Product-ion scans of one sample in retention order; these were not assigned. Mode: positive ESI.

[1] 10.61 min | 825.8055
x <- c(551.500, 552.503)
I <- c(52, 100)

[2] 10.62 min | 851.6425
x <- c(551.500, 552.503, 577.515, 578.518)
I <- c(33, 41, 73, 100)

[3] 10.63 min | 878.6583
x <- c(576.502, 577.514, 578.518, 579.522, 603.531, 604.534, 605.538, 861.774)
I <- c(6, 43, 100, 71, 21, 62, 50, 4)

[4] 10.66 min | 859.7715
x <- c(561.521, 562.533, 575.510, 577.516, 579.530, 603.529, 859.767)
I <- c(2, 3, 4, 46, 8, 31, 100)

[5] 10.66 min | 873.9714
x <- c(184.073, 423.374, 573.488, 574.487, 575.500, 576.499, 577.507, 578.514, 578.534, 599.512, 600.500, 600.525, 601.495, 601.526, 602.512, 602.538, 603.535, 688.631, 689.652, 856.744, 856.767)
I <- c(39, 6, 45, 59, 66, 100, 16, 7, 10, 34, 40, 10, 17, 12, 42, 11, 10, 59, 8, 46, 21)

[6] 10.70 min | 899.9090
x <- c(184.074, 237.090, 263.239, 599.496, 600.501, 601.510, 602.518, 603.526, 604.542, 864.745, 882.712, 882.750, 899.907)
I <- c(4, 5, 5, 44, 67, 58, 100, 8, 17, 4, 5, 41, 5)

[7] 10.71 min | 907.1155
x <- c(602.516, 603.524, 604.529, 605.537, 606.542, 607.547, 608.556, 609.559, 889.795)
I <- c(10, 29, 56, 89, 100, 75, 26, 16, 15)

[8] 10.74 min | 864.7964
x <- c(551.498, 563.499, 565.514, 577.514, 579.530, 591.529, 605.545, 864.792)
I <- c(7, 24, 81, 92, 8, 100, 15, 69)

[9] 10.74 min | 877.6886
x <- c(575.498, 576.503, 577.515, 578.517, 579.530, 580.532, 603.530, 604.533, 606.546, 860.767)
I <- c(19, 30, 70, 100, 15, 22, 51, 84, 6, 5)

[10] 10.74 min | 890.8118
x <- c(265.253, 575.499, 577.514, 589.514, 591.528, 593.542, 603.528, 605.544, 617.545, 619.560, 873.783, 890.806)
I <- c(5, 9, 40, 26, 100, 11, 72, 21, 44, 4, 10, 58)

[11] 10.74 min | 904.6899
x <- c(601.514, 602.518, 603.526, 604.533, 605.537, 606.549, 607.553, 887.788)
I <- c(14, 40, 66, 100, 85, 34, 27, 11)

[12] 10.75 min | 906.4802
x <- c(601.513, 602.518, 603.523, 604.532, 605.537, 606.541, 607.551, 608.556, 888.797)
I <- c(4, 18, 48, 79, 100, 90, 33, 25, 10)

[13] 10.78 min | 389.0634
x <- c(116.968, 195.036, 371.051, 389.066)
I <- c(41, 100, 21, 7)

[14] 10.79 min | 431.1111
x <- c(116.968, 134.980, 195.036, 237.082)
I <- c(23, 7, 79, 100)

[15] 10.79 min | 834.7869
x <- c(535.504, 537.520, 561.520, 563.535, 575.500, 589.553, 817.754, 834.783)
I <- c(31, 100, 82, 32, 32, 4, 17, 59)

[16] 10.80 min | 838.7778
x <- c(537.486, 551.496, 565.515, 579.528, 838.780)
I <- c(12, 39, 77, 9, 100)

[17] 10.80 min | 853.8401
x <- c(551.500, 552.503, 579.530, 580.534)
I <- c(55, 74, 73, 100)

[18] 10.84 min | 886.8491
x <- c(577.514, 579.529, 587.536, 589.552, 601.515, 603.532, 605.544, 869.787)
I <- c(13, 14, 83, 100, 24, 5, 15, 32)

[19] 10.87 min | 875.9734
x <- c(575.500, 576.506, 577.517, 578.519, 601.515, 602.520, 603.530, 604.535, 689.626, 690.645, 840.751, 858.749, 858.796)
I <- c(53, 100, 37, 58, 32, 82, 13, 22, 5, 34, 4, 14, 4)

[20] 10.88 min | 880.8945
x <- c(577.516, 578.520, 579.524, 580.535, 581.538, 605.548, 606.551, 607.554)
I <- c(30, 87, 100, 70, 70, 26, 84, 93)

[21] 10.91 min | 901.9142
x <- c(600.508, 601.515, 602.520, 603.528, 604.536, 606.548, 884.766)
I <- c(4, 42, 100, 24, 52, 6, 18)

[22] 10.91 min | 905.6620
x <- c(577.515, 603.531, 604.535, 605.546, 606.549, 607.564, 608.567, 631.562, 632.566, 888.803)
I <- c(5, 81, 62, 100, 72, 12, 12, 6, 6, 5)

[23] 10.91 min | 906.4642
x <- c(603.531, 604.535, 605.546, 606.549, 607.558, 608.566, 632.566, 888.804)
I <- c(43, 79, 60, 100, 18, 12, 6, 4)

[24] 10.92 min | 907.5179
x <- c(603.532, 604.536, 605.541, 606.550, 607.554, 608.562, 609.570, 632.562, 633.571)
I <- c(19, 66, 99, 90, 100, 19, 10, 4, 5)

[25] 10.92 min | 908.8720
x <- c(59.064, 579.523, 604.532, 605.538, 606.543, 607.550, 608.557, 609.561, 610.570, 611.572, 634.580, 635.574, 891.815)
I <- c(6, 5, 22, 56, 85, 100, 79, 54, 8, 4, 6, 4, 5)

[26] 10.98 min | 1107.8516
x <- c(116.969, 195.036, 871.764, 1107.838)
I <- c(4, 81, 16, 100)

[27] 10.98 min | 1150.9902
x <- c(237.082, 261.219, 547.468, 549.485, 551.500, 569.452, 571.465, 573.485, 575.500, 577.514, 595.471, 597.482, 599.497, 601.515, 603.532, 829.725, 833.699, 851.702, 853.721, 855.732, 877.717, 879.736, 1133.959, 1150.981)
I <- c(1, 1, 2, 6, 6, 1, 2, 3, 6, 5, 1, 5, 4, 4, 2, 2, 1, 17, 15, 2, 19, 6, 3, 100)

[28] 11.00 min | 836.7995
x <- c(537.521, 551.499, 563.536, 565.549, 577.516, 819.771, 836.798)
I <- c(76, 7, 100, 4, 20, 14, 29)

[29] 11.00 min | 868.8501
x <- c(579.531, 580.535, 581.538)
I <- c(28, 93, 100)

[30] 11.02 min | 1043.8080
x <- c(116.969, 195.035, 825.806, 879.725, 881.744, 885.788, 923.793, 961.816, 983.752, 1009.788, 1043.812)
I <- c(7, 100, 6, 11, 7, 30, 5, 48, 13, 4, 86)

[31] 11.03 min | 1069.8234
x <- c(116.968, 195.036, 237.089, 885.793, 905.755, 907.776, 911.802, 911.840, 987.826, 1052.013, 1069.826)
I <- c(3, 68, 3, 4, 5, 4, 16, 4, 14, 4, 100)

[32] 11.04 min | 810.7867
x <- c(537.520, 551.498, 565.559, 793.751, 810.784)
I <- c(100, 17, 4, 7, 23)

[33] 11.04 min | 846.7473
x <- c(547.467, 549.483, 563.540, 564.539, 566.553, 573.481, 575.497, 590.548, 601.523, 603.522, 661.607, 788.599, 829.697, 829.731, 844.022, 846.747)
I <- c(9, 18, 2, 4, 2, 22, 32, 3, 4, 2, 17, 1, 3, 3, 1, 100)

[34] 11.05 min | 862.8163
x <- c(561.522, 563.536, 565.552, 575.499, 577.515, 589.550, 591.567, 603.530, 845.788, 862.815)
I <- c(11, 100, 38, 7, 10, 47, 5, 13, 15, 51)

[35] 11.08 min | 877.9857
x <- c(575.500, 576.503, 577.517, 578.520, 580.535, 603.531, 604.534)
I <- c(5, 9, 54, 100, 6, 30, 71)

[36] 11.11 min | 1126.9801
x <- c(237.083, 549.484, 571.467, 573.484, 575.502, 577.512, 597.484, 599.501, 601.511, 603.530, 827.703, 829.722, 835.710, 853.720, 855.735, 1126.984)
I <- c(10, 2, 6, 8, 9, 6, 6, 5, 5, 5, 12, 4, 3, 57, 10, 100)

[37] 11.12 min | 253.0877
x <- c(59.064, 116.969, 134.981, 195.036, 253.089)
I <- c(38, 80, 8, 100, 13)

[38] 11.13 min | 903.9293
x <- c(601.516, 602.517, 603.531, 604.534, 605.545, 606.548, 886.786)
I <- c(6, 13, 53, 100, 6, 11, 6)

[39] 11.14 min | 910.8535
x <- c(579.525, 580.526, 581.529, 606.547, 607.552, 608.556, 609.559, 610.569, 611.573, 635.584, 636.588, 637.595, 910.851)
I <- c(1, 2, 2, 8, 20, 28, 22, 10, 6, 1, 2, 1, 100)

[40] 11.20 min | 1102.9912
x <- c(547.469, 549.485, 551.499, 573.482, 575.499, 577.515, 601.517, 603.529, 803.705, 805.724, 829.719, 831.737, 857.753, 908.770, 938.807, 1085.956, 1102.985)
I <- c(7, 14, 5, 12, 24, 14, 2, 3, 6, 2, 27, 3, 2, 3, 1, 5, 100)

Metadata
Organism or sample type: Mus musculus
Material: Sciatic Nerve
Method: positive ion mode
Genotype: db/db diabetic
Health: diabetic
Data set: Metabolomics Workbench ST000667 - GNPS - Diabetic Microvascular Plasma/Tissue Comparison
